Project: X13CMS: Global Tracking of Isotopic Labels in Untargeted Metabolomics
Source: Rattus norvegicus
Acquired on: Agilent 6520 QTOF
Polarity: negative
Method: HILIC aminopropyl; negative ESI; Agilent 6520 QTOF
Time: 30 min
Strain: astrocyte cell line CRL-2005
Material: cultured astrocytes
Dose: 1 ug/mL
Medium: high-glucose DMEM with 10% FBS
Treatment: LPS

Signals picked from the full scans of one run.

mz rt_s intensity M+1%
949.871 1089 2.7e3 -
1082.868 1089 2.6e3 -
1071.863 1089 2.6e3 97
971.906 1090 4.6e3 -
837.881 1090 3.4e3 77
919.881 1090 3.2e3 77
1170.823 1090 3.1e3 -
1071.849 1090 2.6e3 100
200.971 1091 1.5e4 -
766.895 1091 4.0e3 -
1276.836 1091 2.6e3 -
948.859 1092 5.3e3 -
725.902 1092 5.1e3 -
867.860 1092 3.2e3 -
959.879 1092 3.0e3 -
643.900 1092 2.8e3 -
1193.854 1092 2.5e3 -
726.900 1093 1.4e4 26
806.903 1093 1.0e4 -
611.991 1093 4.7e3 -
588.938 1093 4.2e3 -
1088.823 1093 3.2e3 -
989.857 1093 2.7e3 -
1113.857 1093 2.6e3 -
833.951 1094 4.0e3 -
836.885 1094 3.4e3 -
284.265 1094 3.2e3 -
907.859 1094 3.0e3 -
199.978 1094 2.8e3 -
864.864 1095 4.1e3 -
809.914 1095 3.8e3 -
946.861 1095 3.3e3 -
884.939 1095 3.1e3 -
949.888 1095 2.8e3 -
697.909 1095 2.5e3 -
99.006 1096 1.1e4 -
342.929 1096 5.0e3 -
880.001 1096 4.2e3 -
670.940 1096 4.2e3 -
503.943 1096 4.2e3 -
